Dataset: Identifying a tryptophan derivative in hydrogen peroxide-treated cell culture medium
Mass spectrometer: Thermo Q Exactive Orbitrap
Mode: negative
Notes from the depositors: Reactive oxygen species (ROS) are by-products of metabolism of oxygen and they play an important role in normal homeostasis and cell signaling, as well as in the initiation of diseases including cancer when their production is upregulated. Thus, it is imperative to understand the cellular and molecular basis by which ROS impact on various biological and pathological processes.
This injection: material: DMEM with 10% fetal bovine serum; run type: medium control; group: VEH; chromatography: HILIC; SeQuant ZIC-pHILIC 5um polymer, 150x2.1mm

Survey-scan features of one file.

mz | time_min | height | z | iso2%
158.046 | 9.59 | 5.8e4 | - | -
188.057 | 9.59 | 5.7e4 | - | -
184.062 | 9.59 | 5.5e4 | - | -
204.089 | 9.59 | 5.2e4 | - | -
225.089 | 9.59 | 5.2e4 | - | -
174.078 | 9.59 | 4.8e4 | - | -
155.946 | 9.59 | 4.7e4 | - | -
140.965 | 9.59 | 4.6e4 | - | -
146.035 | 9.59 | 4.2e4 | - | -
156.954 | 9.59 | 4.1e4 | - | -
228.089 | 9.59 | 4.0e4 | - | -
211.073 | 9.59 | 3.9e4 | - | -
183.067 | 9.59 | 3.7e4 | - | -
185.083 | 9.59 | 3.6e4 | - | -
180.957 | 9.59 | 3.4e4 | - | -
174.067 | 9.59 | 3.4e4 | - | -
120.019 | 9.59 | 3.4e4 | - | -
237.089 | 9.59 | 3.2e4 | - | -
255.100 | 9.59 | 2.8e4 | - | -
187.073 | 9.59 | 2.5e4 | - | -
334.992 | 9.59 | 2.4e4 | - | -
217.084 | 9.59 | 2.2e4 | - | -
138.066 | 9.61 | 1.2e5 | - | -
94.963 | 9.61 | 8.1e4 | - | -
106.020 | 9.61 | 6.6e4 | - | -
84.019 | 9.61 | 5.2e4 | - | -
110.043 | 9.61 | 3.4e4 | - | -
104.024 | 9.61 | 3.1e4 | - | -
239.003 | 9.61 | 2.2e4 | - | -
228.932 | 9.64 | 3.3e4 | - | -
172.916 | 9.64 | 3.0e4 | - | -
150.937 | 9.64 | 2.3e4 | - | -
267.025 | 9.66 | 6.9e4 | - | -
572.081 | 9.66 | 3.8e4 | - | -
140.071 | 9.66 | 3.2e4 | - | -
139.014 | 9.66 | 2.8e4 | - | -
289.007 | 9.66 | 2.4e4 | - | -
108.019 | 9.68 | 1.8e5 | - | -
68.013 | 9.68 | 1.2e5 | - | -
173.083 | 9.68 | 7.9e4 | - | -
106.060 | 9.68 | 7.6e4 | - | -
161.082 | 9.68 | 6.8e4 | - | -
135.067 | 9.68 | 6.7e4 | - | -
160.062 | 9.68 | 6.5e4 | - | -
214.073 | 9.68 | 5.4e4 | - | -
151.062 | 9.68 | 4.8e4 | - | -
191.093 | 9.68 | 4.5e4 | - | -
140.046 | 9.68 | 4.1e4 | - | -
230.104 | 9.68 | 3.8e4 | - | -
98.035 | 9.68 | 3.2e4 | - | -
176.057 | 9.68 | 2.9e4 | - | -
119.035 | 9.68 | 2.3e4 | - | -
231.100 | 9.68 | 2.2e4 | - | -
187.081 | 9.68 | 2.2e4 | - | -
146.046 | 9.68 | 2.1e4 | - | -
326.092 | 9.68 | 2.1e4 | - | -
94.996 | 9.70 | 8.0e4 | - | -
419.009 | 9.70 | 4.5e4 | - | -
172.999 | 9.70 | 2.3e4 | - | -
167.020 | 9.70 | 2.2e4 | - | -
383.115 | 9.73 | 1.3e5 | 1 | -
308.055 | 9.73 | 3.1e4 | - | -
325.109 | 9.75 | 1.3e5 | - | -
310.062 | 9.75 | 1.1e5 | - | -
305.045 | 9.75 | 2.6e4 | - | -
204.031 | 9.77 | 1.0e5 | - | -
149.046 | 9.77 | 9.2e4 | - | -
339.003 | 9.77 | 5.9e4 | 1 | -
145.061 | 9.77 | 4.8e4 | - | -
323.102 | 9.77 | 3.7e4 | - | -
200.057 | 9.77 | 2.9e4 | - | -
351.067 | 9.80 | 1.3e5 | 1 | -
248.021 | 9.80 | 1.0e5 | - | -
170.052 | 9.80 | 8.1e4 | - | -
415.982 | 9.80 | 8.0e4 | 1 | 14
100.039 | 9.80 | 6.0e4 | - | -
270.003 | 9.80 | 4.7e4 | - | -
199.001 | 9.80 | 4.5e4 | - | -
226.013 | 9.80 | 4.3e4 | - | -
165.037 | 9.80 | 2.3e4 | - | -
178.061 | 9.80 | 2.3e4 | - | -
359.986 | 9.80 | 2.2e4 | - | -
186.020 | 9.82 | 1.5e5 | - | -
94.963 | 9.82 | 5.8e4 | - | -
344.102 | 9.82 | 4.4e4 | - | -
191.056 | 9.82 | 2.4e4 | - | -
182.047 | 9.82 | 2.1e4 | - | -
91.039 | 9.84 | 7.3e4 | - | -
242.052 | 9.84 | 3.1e4 | - | -
169.989 | 9.84 | 2.2e4 | - | -
141.030 | 9.86 | 4.7e4 | - | -
161.056 | 9.86 | 2.5e4 | - | -
96.984 | 9.89 | 4.7e4 | - | -
110.975 | 9.91 | 3.9e4 | - | -
179.055 | 9.91 | 3.5e4 | - | -
157.051 | 9.93 | 2.0e5 | - | -
210.078 | 9.93 | 6.1e4 | - | -
199.073 | 9.93 | 4.0e4 | - | -
156.056 | 9.93 | 3.7e4 | - | -
155.036 | 9.93 | 3.6e4 | - | -
127.896 | 9.93 | 3.4e4 | - | -
143.035 | 9.93 | 2.7e4 | - | -
226.073 | 9.93 | 2.6e4 | - | -
242.105 | 9.93 | 2.3e4 | - | -
123.030 | 9.93 | 2.2e4 | - | -
74.993 | 9.95 | 1.1e5 | - | -
173.830 | 9.95 | 7.2e4 | - | -
125.899 | 9.98 | 9.5e4 | - | -
93.018 | 9.98 | 5.3e4 | - | -
134.960 | 9.98 | 2.7e4 | - | -
187.062 | 10.00 | 7.5e4 | - | -
171.830 | 10.00 | 6.0e4 | - | -
173.046 | 10.00 | 4.0e4 | - | -
185.083 | 10.00 | 4.0e4 | - | -
180.925 | 10.00 | 3.8e4 | - | -
230.916 | 10.00 | 3.5e4 | - | -
170.792 | 10.00 | 3.2e4 | - | -
172.789 | 10.00 | 2.6e4 | - | -
169.833 | 10.03 | 2.0e5 | - | -
175.828 | 10.03 | 5.0e4 | - | -
132.953 | 10.03 | 5.0e4 | - | -
93.008 | 10.03 | 4.6e4 | - | -
135.030 | 10.03 | 3.5e4 | - | -
152.938 | 10.03 | 3.2e4 | - | -
119.035 | 10.03 | 2.7e4 | - | -
171.831 | 10.05 | 6.1e4 | - | -
71.013 | 10.05 | 4.6e4 | - | -
74.961 | 10.08 | 1.3e5 | - | -
165.040 | 10.08 | 1.0e5 | - | -
215.032 | 10.08 | 9.7e4 | - | -
268.902 | 10.08 | 8.9e4 | - | -
91.039 | 10.08 | 6.2e4 | - | -
270.899 | 10.08 | 5.0e4 | - | -
119.946 | 10.08 | 4.3e4 | - | -
182.929 | 10.08 | 4.3e4 | - | -
93.018 | 10.08 | 4.1e4 | - | -
76.958 | 10.08 | 3.9e4 | - | -
217.029 | 10.08 | 3.9e4 | - | -
118.951 | 10.08 | 3.2e4 | - | -
178.822 | 10.08 | 2.2e4 | - | -
197.807 | 10.10 | 1.7e5 | - | -
212.928 | 10.10 | 1.5e5 | - | -
157.051 | 10.10 | 1.3e5 | - | -
159.067 | 10.10 | 1.3e5 | - | -
171.067 | 10.10 | 1.3e5 | - | -
195.810 | 10.10 | 1.2e5 | - | -
175.062 | 10.10 | 1.1e5 | - | -
160.841 | 10.10 | 8.7e4 | - | -
162.838 | 10.10 | 8.6e4 | - | -
189.077 | 10.10 | 7.2e4 | - | -
199.804 | 10.10 | 6.6e4 | - | -
250.093 | 10.10 | 5.6e4 | - | -
106.060 | 10.10 | 4.9e4 | - | -
175.828 | 10.10 | 4.5e4 | - | -
137.035 | 10.10 | 4.2e4 | - | -
159.905 | 10.10 | 4.1e4 | - | -
201.078 | 10.10 | 4.1e4 | - | -
161.046 | 10.10 | 3.8e4 | - | -
230.904 | 10.10 | 3.6e4 | - | -
254.882 | 10.10 | 3.3e4 | - | -
290.088 | 10.10 | 3.1e4 | - | -
326.065 | 10.10 | 3.0e4 | - | -
164.835 | 10.10 | 2.8e4 | - | -
123.067 | 10.10 | 2.7e4 | - | -
161.841 | 10.10 | 2.6e4 | - | -
184.927 | 10.10 | 2.2e4 | - | -
136.891 | 10.12 | 6.2e4 | - | -
266.804 | 10.12 | 4.7e4 | - | -
252.884 | 10.12 | 2.8e4 | - | -
212.839 | 10.12 | 2.8e4 | - | -
212.883 | 10.12 | 2.2e4 | - | -
132.953 | 10.14 | 1.4e5 | - | -
364.890 | 10.14 | 1.3e5 | 1 | 53
152.883 | 10.14 | 1.1e5 | - | -
150.886 | 10.14 | 1.1e5 | - | -
390.886 | 10.14 | 9.1e4 | 1 | 40
233.924 | 10.14 | 8.2e4 | - | -
268.801 | 10.14 | 7.6e4 | - | -
335.902 | 10.14 | 6.2e4 | - | -
234.921 | 10.14 | 5.3e4 | - | -
259.921 | 10.14 | 5.1e4 | - | -
270.798 | 10.14 | 5.1e4 | - | -
363.023 | 10.14 | 4.9e4 | - | -
290.906 | 10.14 | 4.8e4 | - | -
334.913 | 10.14 | 4.2e4 | - | -
414.876 | 10.14 | 3.9e4 | - | -
277.931 | 10.14 | 3.8e4 | - | -
272.795 | 10.14 | 2.2e4 | - | -
264.781 | 10.14 | 2.2e4 | - | -
304.016 | 10.14 | 2.2e4 | - | -
107.037 | 10.14 | 2.2e4 | - | -
311.912 | 10.17 | 1.7e5 | - | -
257.925 | 10.17 | 7.9e4 | - | -
245.043 | 10.17 | 7.5e4 | - | -
284.049 | 10.17 | 6.2e4 | - | -
344.076 | 10.17 | 6.0e4 | - | -
110.925 | 10.17 | 5.6e4 | - | -
134.883 | 10.17 | 4.5e4 | - | -
154.880 | 10.17 | 3.9e4 | - | -
175.072 | 10.17 | 3.5e4 | - | -
136.876 | 10.17 | 3.3e4 | - | -
434.893 | 10.17 | 3.1e4 | - | -
262.784 | 10.17 | 3.1e4 | - | -
396.866 | 10.17 | 2.7e4 | - | -
316.902 | 10.17 | 2.7e4 | - | -
208.881 | 10.17 | 2.5e4 | - | -
291.130 | 10.17 | 2.1e4 | - | -
96.921 | 10.19 | 2.0e5 | - | -
159.067 | 10.19 | 9.5e4 | - | -
191.067 | 10.19 | 7.0e4 | - | -
293.137 | 10.19 | 5.9e4 | - | -
210.842 | 10.19 | 4.8e4 | - | -
204.825 | 10.19 | 3.9e4 | - | -
440.873 | 10.19 | 3.4e4 | - | -
346.073 | 10.19 | 2.4e4 | - | -
247.040 | 10.19 | 2.2e4 | - | -
207.068 | 10.19 | 2.2e4 | - | -
131.956 | 10.19 | 2.2e4 | - | -
96.986 | 10.22 | 2.0e5 | - | -
276.932 | 10.22 | 1.9e5 | - | -
406.903 | 10.22 | 7.0e4 | 1 | 14
108.936 | 10.22 | 6.6e4 | - | -
275.935 | 10.22 | 5.2e4 | - | -
146.045 | 10.22 | 4.6e4 | - | -
112.922 | 10.22 | 4.4e4 | - | -
202.828 | 10.22 | 4.1e4 | - | -
331.555 | 10.22 | 4.0e4 | - | -
198.934 | 10.22 | 3.7e4 | - | -
138.875 | 10.22 | 3.4e4 | - | -
157.036 | 10.22 | 3.2e4 | - | -
380.906 | 10.22 | 3.1e4 | - | -
206.822 | 10.22 | 2.3e4 | - | -
144.869 | 10.24 | 2.0e5 | - | -
664.120 | 10.24 | 1.7e5 | 1 | -
129.892 | 10.24 | 9.1e4 | - | -
248.054 | 10.24 | 7.7e4 | - | -
148.863 | 10.24 | 6.9e4 | - | -
200.931 | 10.24 | 4.5e4 | - | -
260.918 | 10.24 | 2.8e4 | - | -
96.951 | 10.26 | 1.9e5 | - | -
98.948 | 10.26 | 7.6e4 | - | -
96.959 | 10.29 | 2.5e4 | - | -
96.952 | 10.31 | 1.9e5 | - | -
110.898 | 10.31 | 4.2e4 | - | -
254.939 | 10.33 | 8.1e4 | - | -
197.957 | 10.33 | 8.0e4 | - | -
108.901 | 10.33 | 6.5e4 | - | -
211.083 | 10.33 | 3.0e4 | - | -
356.916 | 10.33 | 2.6e4 | - | -
236.928 | 10.33 | 2.5e4 | - | -
346.892 | 10.36 | 6.0e4 | 1 | 45
176.825 | 10.36 | 4.1e4 | - | -
253.941 | 10.36 | 3.8e4 | - | -
199.953 | 10.36 | 3.2e4 | - | -
123.948 | 10.38 | 1.1e5 | - | -
98.983 | 10.38 | 9.3e4 | - | -
234.931 | 10.38 | 6.5e4 | - | -
251.945 | 10.38 | 6.2e4 | - | -
70.956 | 10.38 | 2.3e4 | - | -
202.928 | 10.38 | 2.2e4 | - | -
89.038 | 10.38 | 2.1e4 | - | -
211.001 | 10.41 | 8.0e4 | - | -
195.099 | 10.41 | 5.5e4 | - | -
97.021 | 10.41 | 2.5e4 | - | -
178.949 | 10.43 | 3.4e4 | - | -
176.952 | 10.43 | 2.2e4 | - | -
144.969 | 10.45 | 1.8e5 | - | -
125.945 | 10.45 | 1.2e5 | - | -
128.900 | 10.45 | 6.8e4 | - | -
91.966 | 10.45 | 4.5e4 | - | -
91.029 | 10.45 | 4.2e4 | - | -
460.993 | 10.45 | 4.2e4 | - | -
92.959 | 10.45 | 4.2e4 | - | -
127.942 | 10.45 | 4.0e4 | - | -
328.484 | 10.45 | 3.8e4 | - | -
356.983 | 10.45 | 3.6e4 | - | -
330.482 | 10.45 | 3.1e4 | - | -
407.990 | 10.45 | 2.8e4 | - | -
180.946 | 10.45 | 2.4e4 | - | -
92.911 | 10.45 | 2.3e4 | - | -
247.060 | 10.45 | 2.3e4 | - | -
252.973 | 10.45 | 2.1e4 | - | -
299.025 | 10.48 | 1.6e5 | - | -
248.979 | 10.48 | 1.1e5 | - | -
98.948 | 10.48 | 1.1e5 | - | -
301.983 | 10.48 | 9.9e4 | - | -
126.903 | 10.48 | 9.6e4 | - | -
250.976 | 10.48 | 7.3e4 | - | -
108.919 | 10.48 | 7.1e4 | - | -
246.982 | 10.48 | 7.0e4 | - | -
303.980 | 10.48 | 6.9e4 | - | -
199.970 | 10.48 | 6.3e4 | - | -
106.922 | 10.48 | 6.1e4 | - | -
462.990 | 10.48 | 5.9e4 | - | -
464.987 | 10.48 | 4.6e4 | - | -
409.987 | 10.48 | 4.4e4 | - | -
221.047 | 10.48 | 4.4e4 | - | -
298.029 | 10.48 | 4.4e4 | - | -
299.986 | 10.48 | 3.5e4 | - | -
305.977 | 10.48 | 3.4e4 | - | -
354.986 | 10.48 | 3.4e4 | - | -
329.483 | 10.48 | 3.2e4 | - | -
95.985 | 10.48 | 2.9e4 | - | -
466.984 | 10.48 | 2.6e4 | - | -
110.984 | 10.48 | 2.6e4 | - | -
377.002 | 10.48 | 2.4e4 | - | -
68.995 | 10.51 | 9.3e4 | - | -
319.007 | 10.51 | 7.4e4 | - | -
142.050 | 10.51 | 7.3e4 | - | -
243.027 | 10.51 | 6.8e4 | - | -
100.970 | 10.51 | 6.3e4 | - | -
283.030 | 10.51 | 5.0e4 | - | -
92.033 | 10.51 | 2.6e4 | - | -
318.011 | 10.51 | 2.4e4 | - | -
321.004 | 10.51 | 2.4e4 | - | -
215.089 | 10.54 | 1.2e5 | - | -
98.984 | 10.54 | 1.1e5 | - | -
292.165 | 10.54 | 8.4e4 | - | -
195.101 | 10.54 | 7.3e4 | - | -
347.075 | 10.54 | 4.1e4 | - | -
217.087 | 10.54 | 4.0e4 | - | -
181.028 | 10.54 | 3.4e4 | - | -
214.048 | 10.54 | 2.8e4 | - | -
174.985 | 10.54 | 2.7e4 | - | -
294.160 | 10.54 | 2.7e4 | - | -
286.073 | 10.54 | 2.4e4 | - | -
140.001 | 10.54 | 2.2e4 | - | -
131.034 | 10.56 | 1.7e5 | - | -
350.031 | 10.56 | 1.4e5 | - | -
165.040 | 10.56 | 1.4e5 | - | -
352.028 | 10.56 | 9.9e4 | - | -
275.054 | 10.56 | 7.7e4 | - | -
348.108 | 10.56 | 7.2e4 | - | -
116.034 | 10.56 | 7.2e4 | - | -
159.065 | 10.56 | 6.4e4 | - | -
282.065 | 10.56 | 6.4e4 | - | -
607.136 | 10.56 | 4.7e4 | - | -
204.033 | 10.56 | 4.5e4 | - | -
609.133 | 10.56 | 3.9e4 | - | -
318.042 | 10.56 | 3.8e4 | - | -
127.014 | 10.56 | 3.6e4 | - | -
173.081 | 10.56 | 3.5e4 | - | -
177.040 | 10.56 | 3.4e4 | - | -
229.025 | 10.56 | 3.3e4 | - | -
208.040 | 10.56 | 3.3e4 | - | -
250.093 | 10.56 | 3.0e4 | - | -
322.049 | 10.56 | 2.8e4 | - | -
110.933 | 10.56 | 2.7e4 | - | -
134.046 | 10.56 | 2.5e4 | - | -
187.001 | 10.56 | 2.2e4 | - | -
214.975 | 10.60 | 1.3e5 | - | -
176.825 | 10.60 | 1.2e5 | - | -
698.081 | 10.60 | 1.2e5 | 1 | 28
143.070 | 10.60 | 1.0e5 | - | -
291.982 | 10.60 | 9.5e4 | - | -
152.871 | 10.60 | 9.4e4 | - | -
103.039 | 10.60 | 9.2e4 | - | -
167.836 | 10.60 | 8.2e4 | - | -
162.838 | 10.60 | 7.3e4 | - | -
156.024 | 10.60 | 6.9e4 | - | -
292.161 | 10.60 | 5.5e4 | - | -
216.971 | 10.60 | 4.8e4 | - | -
78.918 | 10.60 | 4.7e4 | - | -
157.050 | 10.60 | 4.6e4 | - | -
204.030 | 10.60 | 4.5e4 | - | -
176.056 | 10.60 | 4.4e4 | - | -
242.011 | 10.60 | 4.4e4 | - | -
277.050 | 10.60 | 4.2e4 | - | -
258.982 | 10.60 | 4.2e4 | - | -
102.019 | 10.60 | 4.1e4 | - | -
192.089 | 10.60 | 3.9e4 | - | -
217.071 | 10.60 | 3.9e4 | - | -
122.024 | 10.60 | 3.8e4 | - | -
383.101 | 10.60 | 3.7e4 | - | -
117.055 | 10.60 | 3.5e4 | - | -
231.098 | 10.60 | 3.4e4 | - | -
806.281 | 10.60 | 3.3e4 | - | -
293.978 | 10.60 | 3.1e4 | - | -
242.147 | 10.60 | 2.8e4 | - | -
235.112 | 10.60 | 2.6e4 | - | -
230.019 | 10.60 | 2.4e4 | - | -
226.272 | 10.60 | 2.3e4 | - | -
190.014 | 10.60 | 2.1e4 | - | -
99.008 | 10.60 | 2.1e4 | - | -
134.865 | 10.62 | 2.0e5 | - | -
154.027 | 10.62 | 2.0e5 | - | -
136.862 | 10.62 | 1.8e5 | - | -
152.995 | 10.62 | 1.6e5 | - | -
78.958 | 10.62 | 1.6e5 | - | -
197.807 | 10.62 | 1.5e5 | - | -
168.042 | 10.62 | 1.5e5 | - | -
118.027 | 10.62 | 1.4e5 | - | -
194.045 | 10.62 | 1.3e5 | - | -
195.810 | 10.62 | 1.1e5 | - | -
160.841 | 10.62 | 9.5e4 | - | -
367.106 | 10.62 | 9.3e4 | 1 | -
169.833 | 10.62 | 9.2e4 | - | -
317.993 | 10.62 | 8.9e4 | - | -
575.200 | 10.62 | 7.0e4 | - | -
127.039 | 10.62 | 6.5e4 | - | -
